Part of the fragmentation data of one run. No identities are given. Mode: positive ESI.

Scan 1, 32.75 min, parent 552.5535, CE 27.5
big peaks, over 30%: [492.4973]
small peaks, up to 10%: [91.9522]

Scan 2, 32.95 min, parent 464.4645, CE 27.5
big peaks, over 30%: [464.4661]
small peaks, up to 10%: [82.9592 91.9519 112.1107 138.9569 266.3268 396.8794]

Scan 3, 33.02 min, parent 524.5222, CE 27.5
big peaks, over 30%: [464.4662]

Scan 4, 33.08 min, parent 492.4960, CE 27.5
big peaks, over 30%: [492.4975]
mid-size peaks, 10 to 30%: [91.9509]
small peaks, up to 10%: [51.0730 74.9893 108.1016 112.1354 114.8759 119.1393 136.0500 347.3699]

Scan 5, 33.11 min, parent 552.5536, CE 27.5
big peaks, over 30%: [492.4974]
small peaks, up to 10%: [91.9511 492.5703]

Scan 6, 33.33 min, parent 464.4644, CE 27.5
big peaks, over 30%: [464.4658]
small peaks, up to 10%: [91.9497 169.1090 384.8245]

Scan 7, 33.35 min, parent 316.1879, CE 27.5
big peaks, over 30%: [316.1894]
small peaks, up to 10%: [72.0671 72.9669 169.8623]

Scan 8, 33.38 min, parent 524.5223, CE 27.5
big peaks, over 30%: [464.4663]
small peaks, up to 10%: [91.9512]

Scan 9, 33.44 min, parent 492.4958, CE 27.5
big peaks, over 30%: [492.4977]
small peaks, up to 10%: [84.9825 91.9529 252.9580 356.8729 367.0126 396.9398]

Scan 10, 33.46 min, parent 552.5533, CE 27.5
big peaks, over 30%: [492.4976]

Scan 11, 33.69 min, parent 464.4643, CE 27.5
big peaks, over 30%: [464.4655]
small peaks, up to 10%: [91.9524 132.9794]

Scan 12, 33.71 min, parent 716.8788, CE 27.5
big peaks, over 30%: [91.9499 93.0019 151.1032 204.0446 215.0470 240.9686 291.0397]

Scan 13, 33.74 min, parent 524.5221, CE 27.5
big peaks, over 30%: [464.4659]
small peaks, up to 10%: [405.8387]

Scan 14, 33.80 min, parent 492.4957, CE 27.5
big peaks, over 30%: [492.4973]
mid-size peaks, 10 to 30%: [91.9517]
small peaks, up to 10%: [260.8499 418.4108 469.3395 474.3429 490.5763]

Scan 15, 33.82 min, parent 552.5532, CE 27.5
big peaks, over 30%: [492.4973]
small peaks, up to 10%: [91.9490]

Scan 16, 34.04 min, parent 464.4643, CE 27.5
big peaks, over 30%: [464.4661]
small peaks, up to 10%: [50.6874 51.6068 54.4434 91.9518 196.4930 252.1908]

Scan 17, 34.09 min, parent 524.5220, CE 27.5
big peaks, over 30%: [464.4657]

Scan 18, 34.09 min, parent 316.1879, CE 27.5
big peaks, over 30%: [316.1895]
small peaks, up to 10%: [91.9499 140.0529 260.1259]

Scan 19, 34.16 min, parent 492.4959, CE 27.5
big peaks, over 30%: [492.4977]
small peaks, up to 10%: [54.0399 56.0173 91.9515 110.8749 267.1306 320.1295]

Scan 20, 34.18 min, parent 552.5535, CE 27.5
big peaks, over 30%: [492.4978]

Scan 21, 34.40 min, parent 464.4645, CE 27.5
big peaks, over 30%: [464.4664]
small peaks, up to 10%: [64.9580 91.9491 91.9540 115.0944 296.8284 371.9850]

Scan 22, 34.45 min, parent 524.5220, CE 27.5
big peaks, over 30%: [464.4662]
small peaks, up to 10%: [91.9502]

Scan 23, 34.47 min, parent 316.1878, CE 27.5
big peaks, over 30%: [316.1895]
small peaks, up to 10%: [50.0039 91.9502 96.9526 111.1300 256.2646 260.1269 269.0004]

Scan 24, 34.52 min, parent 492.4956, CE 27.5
big peaks, over 30%: [492.4984]
small peaks, up to 10%: [51.9100 91.9480 91.9530 294.8152]

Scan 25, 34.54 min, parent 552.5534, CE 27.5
big peaks, over 30%: [492.4976]

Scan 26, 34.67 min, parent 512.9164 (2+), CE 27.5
big peaks, over 30%: [91.9515 149.7633 240.1596 247.2368 358.7073 439.5222 447.1603 452.4544 660.5029 726.4241]

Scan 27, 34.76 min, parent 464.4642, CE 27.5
big peaks, over 30%: [464.4657]
mid-size peaks, 10 to 30%: [91.9510]
small peaks, up to 10%: [97.0769 97.0835 125.9778 163.0396 175.8850 425.9923]

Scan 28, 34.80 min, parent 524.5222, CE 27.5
big peaks, over 30%: [464.4660]
small peaks, up to 10%: [51.6070 91.9516]

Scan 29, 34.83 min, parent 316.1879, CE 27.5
big peaks, over 30%: [316.1893]
small peaks, up to 10%: [91.9499 118.8538 122.9942 159.1282 266.8826]

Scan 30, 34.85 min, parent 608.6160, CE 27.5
big peaks, over 30%: [548.5602]
small peaks, up to 10%: [60.9506 91.9488 91.9545 94.1043 95.0541 106.1296 486.5487]

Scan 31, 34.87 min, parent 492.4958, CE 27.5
big peaks, over 30%: [492.4968]
mid-size peaks, 10 to 30%: [91.9509]
small peaks, up to 10%: [124.8588 131.1285 289.7573 449.4199]

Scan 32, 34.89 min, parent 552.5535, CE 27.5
big peaks, over 30%: [492.4977]
small peaks, up to 10%: [91.9527]

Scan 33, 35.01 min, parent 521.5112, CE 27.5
big peaks, over 30%: [93.0370 521.5145]
mid-size peaks, 10 to 30%: [75.0263]
small peaks, up to 10%: [57.9454 91.9516 116.0534 180.0598 291.7893 292.8418 492.3444]

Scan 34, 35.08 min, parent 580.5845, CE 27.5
big peaks, over 30%: [520.5289]
small peaks, up to 10%: [91.9526 520.4493]

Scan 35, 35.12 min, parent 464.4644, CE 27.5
big peaks, over 30%: [464.4662]
small peaks, up to 10%: [91.9504 119.1279 398.6780 439.1495 441.7042]

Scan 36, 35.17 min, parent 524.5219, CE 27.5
big peaks, over 30%: [464.4660]

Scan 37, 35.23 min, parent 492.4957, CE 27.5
big peaks, over 30%: [492.4979]
small peaks, up to 10%: [91.9497 91.9544 240.2662 244.2295 274.8956 313.2969 360.2763]

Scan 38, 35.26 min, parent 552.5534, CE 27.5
big peaks, over 30%: [492.4976]
small peaks, up to 10%: [91.9518]

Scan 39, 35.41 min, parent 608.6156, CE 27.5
big peaks, over 30%: [548.5605]
small peaks, up to 10%: [60.9505 91.9483 91.9542 391.1478 448.0823]

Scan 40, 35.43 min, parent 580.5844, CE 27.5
big peaks, over 30%: [520.5294]
small peaks, up to 10%: [57.8360 527.0266]

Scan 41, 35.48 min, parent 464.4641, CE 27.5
big peaks, over 30%: [464.4657]
small peaks, up to 10%: [50.9295 56.9899 57.9176 91.9513]

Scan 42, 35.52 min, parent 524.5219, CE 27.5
big peaks, over 30%: [464.4660]

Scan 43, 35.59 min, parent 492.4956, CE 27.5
big peaks, over 30%: [492.4976]
small peaks, up to 10%: [59.9824 91.0121 91.0177 91.9528 114.8596 199.9612 274.9131 328.0514 356.2699]

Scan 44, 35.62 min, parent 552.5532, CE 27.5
big peaks, over 30%: [492.4975]
small peaks, up to 10%: [91.9524]

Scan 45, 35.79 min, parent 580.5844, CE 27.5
big peaks, over 30%: [520.5291]
small peaks, up to 10%: [91.9528 520.4495]

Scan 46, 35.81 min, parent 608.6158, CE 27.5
big peaks, over 30%: [548.5607]
small peaks, up to 10%: [60.9509 91.9495 178.9302 195.1332 202.8952 473.4766 583.2421]

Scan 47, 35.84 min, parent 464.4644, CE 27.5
big peaks, over 30%: [464.4659]
small peaks, up to 10%: [78.9560 91.9489 91.9538 109.9085 137.1781 311.9389 325.0044 336.8080]

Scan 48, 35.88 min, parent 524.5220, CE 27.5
big peaks, over 30%: [464.4662]

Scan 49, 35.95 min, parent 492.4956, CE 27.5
big peaks, over 30%: [492.4971]
mid-size peaks, 10 to 30%: [91.9489]
small peaks, up to 10%: [71.9871 356.8787 378.3179 420.0720]

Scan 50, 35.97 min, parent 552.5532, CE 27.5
big peaks, over 30%: [492.4974]
small peaks, up to 10%: [91.9507]

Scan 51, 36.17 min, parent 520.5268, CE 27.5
big peaks, over 30%: [520.5292]
mid-size peaks, 10 to 30%: [91.9483 91.9532 128.0949 240.0630]
small peaks, up to 10%: [87.0259 93.9062 124.1497 374.0233]

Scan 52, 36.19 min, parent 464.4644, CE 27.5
big peaks, over 30%: [464.4663]
small peaks, up to 10%: [83.9027 91.9500 91.9551 223.1837 337.0491 384.8547]

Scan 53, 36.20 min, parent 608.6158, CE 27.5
big peaks, over 30%: [548.5604]
small peaks, up to 10%: [60.9505 91.9517 324.3866]

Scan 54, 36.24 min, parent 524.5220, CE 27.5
big peaks, over 30%: [464.4662]
small peaks, up to 10%: [91.9501]

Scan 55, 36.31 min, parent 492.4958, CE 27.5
big peaks, over 30%: [492.4972]
small peaks, up to 10%: [50.0226 91.9522 123.1119 387.3119]

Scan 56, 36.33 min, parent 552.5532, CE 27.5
big peaks, over 30%: [492.4977]

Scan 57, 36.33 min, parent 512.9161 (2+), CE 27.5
big peaks, over 30%: [75.8902 91.9527 96.3230 111.8209 115.4986 125.3830 136.0465 245.6190 452.4537 875.6522]

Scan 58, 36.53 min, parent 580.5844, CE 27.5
big peaks, over 30%: [520.5294]
small peaks, up to 10%: [91.9514]

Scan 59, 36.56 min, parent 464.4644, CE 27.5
big peaks, over 30%: [464.4660]
small peaks, up to 10%: [91.9486 91.9536 196.1922 228.0814 257.8035 294.0669 374.2427 385.4766]

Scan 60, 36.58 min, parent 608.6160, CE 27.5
big peaks, over 30%: [548.5600]
small peaks, up to 10%: [60.9506 91.9531 177.1930 524.8934]

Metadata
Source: Mus musculus
Mass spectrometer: Thermo Q Exactive Orbitrap
Study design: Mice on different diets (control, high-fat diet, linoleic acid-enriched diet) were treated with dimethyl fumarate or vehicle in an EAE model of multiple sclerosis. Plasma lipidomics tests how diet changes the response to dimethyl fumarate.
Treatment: vehicle
Medium: linoleic acid-enriched diet
Material: blood plasma
Sample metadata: diet: LA; chromatography: Reversed phase; Thermo Acclaim C30 (150 x 2.1mm,3um)
Data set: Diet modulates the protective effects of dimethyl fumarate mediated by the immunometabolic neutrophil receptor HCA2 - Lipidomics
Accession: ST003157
